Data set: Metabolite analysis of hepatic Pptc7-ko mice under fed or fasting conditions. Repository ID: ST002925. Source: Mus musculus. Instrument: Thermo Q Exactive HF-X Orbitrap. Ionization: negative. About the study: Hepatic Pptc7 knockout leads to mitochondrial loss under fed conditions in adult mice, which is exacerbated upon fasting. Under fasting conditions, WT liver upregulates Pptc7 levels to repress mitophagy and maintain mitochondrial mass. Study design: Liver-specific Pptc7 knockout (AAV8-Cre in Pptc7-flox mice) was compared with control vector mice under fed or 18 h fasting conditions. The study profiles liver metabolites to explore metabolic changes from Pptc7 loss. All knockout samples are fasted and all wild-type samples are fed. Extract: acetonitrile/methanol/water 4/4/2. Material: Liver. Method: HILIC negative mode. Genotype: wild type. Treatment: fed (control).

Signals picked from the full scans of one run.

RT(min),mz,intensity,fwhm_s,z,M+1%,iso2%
11.53,293.945,5.9e5,16,-,-,-
11.54,307.114,8.8e5,4,1,14,-
11.55,522.965,7.4e5,3,1,27,-
11.55,275.088,6.0e5,4,-,-,-
11.55,540.975,5.2e5,3,-,-,-
11.55,290.099,5.2e5,3,-,-,-
11.56,444.987,3.0e6,4,1,15,6
11.56,199.001,6.6e5,4,-,-,-
11.56,318.512,5.9e5,5,-,-,-
11.57,546.075,3.6e6,4,2,39,-
11.57,261.073,1.6e6,3,-,-,-
11.57,330.989,9.9e5,3,-,-,-
11.57,477.999,8.3e5,3,-,-,-
11.57,312.978,7.5e5,3,-,-,-
11.57,585.064,5.8e5,3,2,58,-
11.57,557.065,5.3e5,3,-,-,-
11.58,88.987,4.8e6,3,-,-,-
11.58,111.008,4.2e6,14,-,-,-
11.58,400.022,3.0e6,3,1,11,-
11.58,210.028,2.5e6,4,-,-,-
11.58,547.055,1.5e6,3,2,44,-
11.58,518.005,1.4e6,4,1,22,-
11.58,236.987,1.2e6,2,-,-,-
11.58,193.023,9.2e5,14,-,-,-
11.58,192.911,9.2e5,3,-,-,-
11.58,294.993,7.3e5,2,-,-,-
11.58,288.006,6.3e5,3,-,-,-
11.58,574.073,5.7e5,3,-,-,-
11.58,310.930,5.7e5,2,-,-,-
11.58,156.936,3.6e6,3,-,-,-
11.58,148.964,2.6e6,3,-,-,-
11.58,232.952,2.2e6,2,-,-,-
11.58,261.038,1.8e6,4,-,-,-
11.58,384.033,1.8e6,3,-,-,-
11.58,319.043,1.5e6,4,-,-,-
11.58,245.952,1.1e6,2,-,-,-
11.58,565.068,1.0e6,3,2,36,-
11.58,400.907,9.8e5,3,-,-,-
11.58,246.949,8.7e5,2,-,-,-
11.58,556.062,6.3e5,3,-,-,-
11.58,266.900,5.4e5,2,-,-,-
11.59,324.918,1.7e6,3,-,-,-
11.59,384.885,1.2e6,2,-,-,-
11.59,420.021,9.5e5,3,-,-,-
11.60,460.028,1.8e6,3,-,-,-
11.60,519.994,1.5e6,3,-,-,-
11.60,482.961,1.3e6,4,-,-,-
11.60,579.961,1.2e6,3,-,-,-
11.60,482.009,9.3e5,3,-,-,-
11.60,402.995,8.7e5,8,-,-,-
11.60,268.983,7.3e5,8,-,-,-
11.60,306.908,6.3e5,6,-,-,-
11.60,665.214,6.2e5,4,-,-,-
11.60,387.010,5.5e5,4,-,-,-
11.61,273.002,2.0e6,4,-,-,-
11.61,292.923,1.3e6,3,-,-,-
11.61,198.917,8.9e5,4,-,-,-
11.61,470.834,7.8e5,5,-,-,-
11.61,257.114,7.4e5,5,-,-,-
11.61,80.962,5.2e5,10,-,-,-
11.63,216.928,5.0e6,4,-,-,-
11.63,334.880,1.5e6,3,-,-,-
11.63,394.845,1.5e6,4,-,-,-
11.63,512.791,1.1e6,7,1,33,-
11.63,452.824,1.1e6,8,1,30,-
11.63,336.016,1.0e6,4,-,-,-
11.63,410.866,6.8e5,6,-,-,-
11.63,196.950,6.5e5,4,-,-,-
11.63,158.925,6.4e5,4,-,-,-
11.63,373.101,6.3e5,3,-,-,-
11.63,619.154,6.3e5,3,-,-,-
11.64,434.813,4.2e6,9,1,23,-
11.64,236.902,3.6e6,8,-,-,-
11.64,392.856,3.1e6,8,1,16,-
11.64,296.869,2.9e6,7,-,-,-
11.64,315.879,2.0e6,8,-,-,-
11.64,452.049,1.5e6,5,-,-,-
11.64,316.876,1.3e6,7,-,-,-
11.64,332.889,1.2e6,7,-,-,-
11.64,287.099,1.1e6,6,-,-,-
11.64,174.988,9.9e5,10,-,-,-
11.64,255.912,9.6e5,8,-,-,-
11.64,272.924,9.1e5,8,-,-,-
11.64,514.779,7.6e5,4,-,-,-
11.64,197.894,7.5e5,10,-,-,-
11.64,454.812,7.0e5,4,-,-,-
11.64,256.910,5.9e5,8,-,-,-
11.64,494.780,5.7e5,4,-,-,-
11.65,356.999,1.1e6,5,-,-,-
11.65,579.027,7.4e5,6,1,23,-
11.65,474.031,6.6e5,6,-,-,-
11.65,165.040,2.4e6,12,-,-,-
11.65,96.986,1.1e6,11,-,-,-
11.65,430.060,7.6e5,5,-,-,-
11.65,315.752,5.3e5,5,-,-,-
11.66,192.022,4.3e6,14,-,-,-
11.66,319.091,4.0e6,5,1,10,-
11.66,510.027,3.5e6,4,1,18,-
11.66,299.101,2.0e6,4,-,-,-
11.66,398.119,2.0e6,4,-,-,-
11.66,209.030,1.9e6,12,-,-,-
11.66,573.220,1.7e6,3,1,15,-
11.66,611.175,1.5e6,4,1,14,-
11.66,166.017,1.1e6,11,-,-,-
11.66,436.075,1.1e6,5,-,-,-
11.66,292.072,1.0e6,5,-,-,-
11.66,302.101,9.2e5,4,-,-,-
11.66,152.995,8.2e5,5,-,-,-
11.66,168.042,7.9e5,4,-,-,-
11.66,275.872,7.8e5,10,-,-,-
11.66,416.966,7.3e5,7,-,-,-
11.66,328.950,7.2e5,5,-,-,-
11.66,512.015,7.2e5,4,-,-,-
11.66,571.982,6.7e5,4,-,-,-
11.66,381.042,6.6e5,4,-,-,-
11.66,516.125,6.4e5,4,-,-,-
11.66,158.938,5.8e5,10,-,-,-
11.66,689.154,5.8e5,2,-,-,-
11.66,361.757,5.5e5,4,-,-,-
11.66,575.599,5.2e5,9,-,-,-
11.67,294.993,7.4e5,5,-,-,-
11.67,85.028,5.7e5,13,-,-,-
11.68,195.050,4.4e6,9,1,6,-
11.68,248.983,2.6e6,7,-,-,-
11.68,87.008,2.1e6,14,-,-,-
11.68,135.029,1.9e6,9,-,-,-
11.68,352.849,1.7e6,10,1,21,-
11.68,262.963,1.5e6,7,-,-,-
11.68,152.001,1.2e6,10,-,-,-
11.70,147.029,1.7e6,14,-,-,-
11.70,129.018,1.3e6,14,-,-,-
11.70,236.987,1.0e6,7,-,-,-
11.70,652.104,7.4e5,6,-,-,-
11.70,190.848,5.6e5,13,-,-,-
11.71,275.017,9.5e5,7,-,-,-
11.71,252.663,6.4e5,9,3,39,-
11.71,140.907,6.4e5,12,-,-,-
11.72,188.962,9.8e5,6,-,-,-
11.72,203.067,7.1e5,4,-,-,-
11.72,254.921,5.0e6,11,-,-,-
11.72,294.880,4.7e6,6,-,-,-
11.72,372.857,4.5e6,5,1,21,-
11.72,313.890,4.2e6,6,-,-,-
11.72,235.913,4.1e6,9,1,20,-
11.72,426.889,3.9e6,5,1,21,18
11.72,195.905,2.9e6,7,1,12,-
11.72,189.051,2.9e6,4,-,-,-
11.72,236.910,2.7e6,11,-,-,-
11.72,270.935,2.3e6,6,-,-,-
11.72,486.856,2.2e6,5,1,29,20
11.72,450.835,1.0e6,4,1,20,-
11.72,326.961,9.7e5,7,-,-,-
11.72,432.823,9.5e5,4,1,27,-
11.72,196.903,8.9e5,6,-,-,-
11.72,295.879,7.4e5,6,-,-,-
11.72,338.886,6.0e5,8,-,-,-
11.72,340.940,5.8e5,7,-,-,-
11.72,356.898,5.6e5,6,-,-,-
11.72,416.864,5.1e5,4,-,-,-
11.74,314.888,2.3e6,4,-,-,-
11.74,336.898,2.0e6,8,1,19,-
11.74,504.867,1.8e6,4,1,30,15
11.74,468.845,1.5e6,5,1,22,-
11.74,564.833,7.6e5,4,1,28,-
11.74,273.883,6.9e5,5,-,-,-
11.74,582.844,6.6e5,4,-,-,-
11.74,350.860,5.8e5,4,-,-,-
11.74,335.902,5.6e5,8,-,-,-
11.74,476.932,5.2e5,3,-,-,-
11.75,116.928,2.0e6,7,-,-,-
11.75,91.029,1.0e6,5,-,-,-
11.75,192.911,9.8e5,7,-,-,-
11.75,155.124,6.7e5,10,-,-,-
11.75,223.020,5.3e5,12,-,-,-
11.76,414.977,5.0e6,3,1,11,-
11.76,462.067,4.1e6,2,1,14,-
11.76,308.507,4.0e6,2,2,25,-
11.76,115.003,3.8e6,10,1,5,-
11.76,272.883,3.3e6,5,-,-,-
11.76,442.017,3.1e6,5,1,12,-
11.76,134.017,2.5e6,13,-,-,-
11.76,260.513,2.2e6,2,-,-,-
11.76,300.978,2.1e6,3,-,-,-
11.76,554.123,2.0e6,3,1,25,-
11.76,311.901,1.5e6,6,-,-,-
11.76,356.999,1.3e6,4,-,-,-
11.76,229.082,1.3e6,4,-,-,-
11.76,492.954,1.3e6,3,-,-,-
11.76,386.095,9.2e5,6,2,52,-
11.76,432.987,8.5e5,3,-,-,-
11.76,522.033,8.5e5,2,-,-,-
11.76,199.001,8.4e5,4,-,-,-
11.76,510.965,8.2e5,2,-,-,-
11.76,665.215,7.4e5,5,1,36,-
11.76,114.935,7.1e5,13,-,-,-
11.76,130.956,7.1e5,8,-,-,-
11.76,341.025,5.9e5,4,-,-,-
11.76,378.981,5.5e5,3,-,-,-
11.76,763.192,5.2e5,4,-,-,-
11.77,370.868,3.8e6,5,1,24,-
11.77,208.934,3.5e6,6,-,-,-
11.77,200.056,1.8e6,5,-,-,-
11.77,210.931,1.5e6,5,-,-,-
11.77,293.891,1.1e6,7,-,-,-
11.77,430.836,7.6e5,4,-,-,-
11.77,294.888,6.8e5,6,-,-,-
11.78,286.912,6.5e5,5,-,-,-
11.79,237.950,6.6e5,5,-,-,-
11.79,314.929,6.1e5,4,-,-,-
11.79,312.899,5.4e5,2,-,-,-
11.80,313.931,3.8e6,3,-,-,-
11.80,547.121,2.2e6,3,1,17,38
11.80,236.953,1.0e6,4,1,17,-
11.80,73.028,1.0e6,45,-,-,-
11.80,391.908,7.7e5,3,-,-,-
11.80,293.945,6.6e5,9,-,-,-
11.80,258.038,6.3e5,4,-,-,-
11.81,292.946,4.0e6,9,-,-,-
11.81,233.924,3.8e6,9,1,11,-
11.81,428.026,3.4e6,4,1,13,-
11.81,487.100,2.6e6,3,1,18,-
11.81,234.921,2.6e6,7,-,-,-
11.81,349.054,8.7e5,3,-,-,-
11.81,585.077,6.3e5,3,-,-,-
11.81,334.026,5.0e6,4,2,26,-
11.81,633.127,3.7e6,5,1,27,11
11.81,742.068,2.1e6,4,1,22,8
11.81,335.025,9.9e5,4,2,23,-
11.81,639.105,8.6e5,4,2,58,-
11.81,620.020,7.8e5,4,-,-,-
11.81,671.056,6.6e5,5,-,-,-
11.81,640.104,6.5e5,4,2,59,-
11.82,155.946,1.0e6,7,-,-,-
11.82,234.975,1.0e6,6,-,-,-
11.82,304.722,9.8e5,3,2,25,-
11.82,305.410,6.5e5,4,-,-,-
11.83,272.089,1.6e6,4,1,11,-
11.83,304.061,1.3e6,4,-,-,-
11.83,96.975,1.0e6,5,-,-,-
11.83,658.083,7.5e5,4,2,59,-
11.83,156.943,6.8e5,5,-,-,-
11.83,76.969,5.2e5,3,-,-,-
11.84,705.020,1.2e6,5,1,35,46
11.84,233.978,1.2e6,6,-,-,-
11.84,671.085,1.1e6,4,1,29,20
11.84,338.049,7.4e5,3,-,-,-
11.84,659.081,6.7e5,3,2,52,-
11.85,687.057,4.0e6,3,1,26,25
11.85,316.059,3.5e6,5,-,-,-
11.85,74.024,1.4e6,18,-,-,-
11.85,709.040,6.9e5,3,-,-,-
11.85,157.027,6.8e5,4,-,-,-
11.85,139.974,6.7e5,3,-,-,-
11.85,316.561,6.6e5,5,-,-,-
11.86,325.045,2.3e6,3,2,24,-
11.86,335.037,2.2e6,4,2,26,-
11.86,725.013,1.6e6,3,1,34,39
11.86,344.022,1.2e6,3,2,27,-
11.86,370.868,8.6e5,3,-,-,-
11.87,146.965,3.5e6,3,-,-,-
11.87,306.076,6.3e5,2,-,-,-
11.87,319.566,5.5e5,2,-,-,-
11.89,85.003,7.4e5,7,-,-,-
11.90,116.024,1.4e6,40,1,8,-
11.91,134.046,1.6e6,9,-,-,-
11.91,68.013,6.2e5,149,-,-,-
11.93,156.887,1.1e6,6,-,-,-
11.94,157.025,3.3e6,13,-,-,-
11.94,157.092,6.2e5,10,-,-,-
11.95,292.924,9.7e5,13,-,-,-
11.95,252.039,6.5e5,9,-,-,-
11.95,161.963,5.3e5,9,-,-,-
11.95,144.973,5.1e5,12,-,-,-
11.97,156.000,2.1e6,3,-,-,-
11.97,406.868,1.2e6,11,1,11,-
11.97,686.811,8.4e5,6,-,-,-
11.97,436.906,7.5e5,7,-,-,-
11.97,390.901,7.0e5,11,-,-,-
11.97,468.887,5.8e5,10,-,-,-
11.97,143.970,5.7e5,10,-,-,-
11.97,604.865,5.1e5,6,-,-,-
11.98,330.879,1.7e6,11,-,-,-
11.98,368.912,1.4e6,14,-,-,-
11.98,310.934,1.4e6,9,-,-,-
11.98,428.856,1.4e6,10,-,-,-
11.98,564.866,9.4e5,10,1,17,47
11.98,526.833,7.8e5,8,-,-,-
11.98,552.896,6.8e5,6,-,-,-
11.98,157.576,6.7e5,6,-,-,-
11.98,588.834,6.1e5,7,-,-,-
11.99,646.876,5.0e6,6,1,16,47
11.99,139.975,2.7e6,12,-,-,-
11.99,408.911,1.7e6,9,-,-,-
11.99,466.889,1.6e6,11,-,-,-
11.99,744.853,1.5e6,6,1,23,57
11.99,506.888,1.0e6,7,-,-,-
11.99,338.929,8.9e5,7,-,-,-
11.99,187.001,7.5e5,11,-,-,-
11.99,504.845,7.2e5,10,-,-,-
11.99,157.472,6.5e5,7,-,-,-
11.99,330.956,5.9e5,16,-,-,-
12.00,454.918,1.3e6,6,-,-,-
12.00,602.822,6.6e5,9,-,-,-
12.01,355.946,1.2e6,7,-,-,-
12.01,132.945,7.7e5,13,-,-,-
12.01,308.891,6.3e5,11,-,-,-
12.02,356.940,8.6e5,7,-,-,-
12.02,453.896,7.7e5,9,-,-,-
12.03,630.902,2.3e6,7,1,16,33
12.03,156.508,9.6e5,8,-,-,-
12.03,157.475,8.9e5,5,-,-,-
12.03,355.919,8.7e5,9,-,-,-
12.03,158.858,7.3e5,8,-,-,-
12.03,728.879,7.1e5,6,-,-,-
12.03,388.911,5.9e5,10,-,-,-
12.03,410.909,5.6e5,9,-,-,-
12.03,352.516,5.2e5,7,-,-,-
12.04,270.935,2.0e6,16,-,-,-
12.04,156.511,6.9e5,6,-,-,-
12.06,516.951,3.3e6,7,1,16,21
12.06,614.928,1.4e6,6,1,14,38
12.06,91.029,8.1e5,3,-,-,-
12.06,712.905,7.3e5,3,-,-,-
12.06,294.960,6.4e5,7,-,-,-
12.06,236.065,5.4e5,4,-,-,-
12.07,101.023,2.7e6,6,-,-,-
12.08,91.029,9.6e5,3,-,-,-
12.08,392.937,7.2e5,7,-,-,-
12.08,314.905,7.2e5,6,-,-,-
12.10,101.023,2.7e6,5,-,-,-
12.10,390.893,5.5e5,6,-,-,-
12.11,140.985,2.6e6,4,-,-,-
12.12,500.977,3.0e6,10,-,-,-
12.12,598.954,1.1e6,8,-,-,-
12.12,376.963,7.1e5,6,-,-,-
12.13,298.931,6.9e5,11,-,-,-
12.14,141.123,4.9e6,10,-,-,-
12.14,141.514,7.2e5,3,-,-,-
12.14,222.804,5.7e5,8,-,-,-
12.15,485.003,5.1e6,7,1,14,11
12.15,178.972,3.0e6,14,-,-,-
12.15,567.006,2.2e6,7,-,-,-
12.15,582.980,1.8e6,6,1,14,15
12.15,278.986,9.3e5,10,-,-,-
12.15,91.029,8.2e5,6,-,-,-
12.15,374.919,7.5e5,10,-,-,-
12.15,664.984,7.4e5,7,-,-,-
12.15,141.427,6.8e5,10,-,-,-
12.15,140.608,6.5e5,7,-,-,-
12.15,390.001,5.5e5,6,-,-,-
12.16,649.009,1.0e6,6,-,-,-
12.16,633.035,7.4e5,6,1,19,-
12.16,157.027,6.7e5,10,-,-,-
12.17,360.989,9.3e5,9,-,-,-
12.17,225.024,8.6e5,8,-,-,-
12.17,442.992,5.3e5,8,-,-,-
12.18,551.032,2.0e6,6,1,20,-
12.18,140.606,1.1e6,5,-,-,-
12.18,141.428,1.1e6,4,-,-,-
12.18,291.007,7.5e5,7,-,-,-
12.19,116.971,1.0e6,11,-,-,-
12.19,225.994,8.3e5,8,-,-,-
12.19,209.004,6.6e5,8,-,-,-
12.19,171.027,6.0e5,15,-,-,-
12.19,306.026,3.3e6,8,1,22,-
12.19,88.039,2.2e6,2,-,-,-
12.20,99.005,1.9e6,13,-,-,-
12.20,263.012,1.3e6,7,-,-,-
12.20,345.015,1.3e6,7,-,-,-
12.20,122.021,9.8e5,11,-,-,-
12.20,282.957,9.3e5,6,-,-,-
12.20,358.945,9.0e5,7,1,13,-
12.20,141.103,8.5e5,4,-,-,-
12.20,260.976,7.7e5,10,-,-,-
12.20,434.942,7.0e5,2,-,-,-
12.20,440.949,6.2e5,4,-,-,-
12.20,456.923,5.9e5,9,-,-,-
12.21,181.009,1.7e6,9,-,-,-
12.21,276.942,8.0e5,10,-,-,-
12.21,127.996,6.5e5,11,-,-,-
12.22,141.048,3.0e6,6,-,-,-
12.22,140.929,1.1e6,2,-,-,-
12.22,141.105,9.7e5,4,-,-,-
12.23,88.039,2.6e6,3,-,-,-
12.23,141.515,6.2e5,8,-,-,-
12.24,299.006,5.2e5,16,-,-,-
12.28,162.939,2.2e6,12,-,-,-
12.28,146.849,6.0e5,5,-,-,-
12.31,148.969,7.3e5,56,-,-,-
12.33,141.045,9.7e5,6,-,-,-
12.33,73.028,9.1e5,10,-,-,-
12.37,387.117,7.7e5,6,1,19,-
12.38,145.061,1.4e6,2,-,-,-
12.39,88.039,2.7e6,47,-,-,-
12.39,330.902,7.8e5,32,-,-,-
12.39,114.935,5.2e5,4,-,-,-
12.40,112.985,5.9e5,278,-,-,-
12.40,123.901,5.7e5,249,-,-,-
12.42,76.969,5.1e5,7,-,-,-
12.43,221.060,1.1e6,7,-,-,-
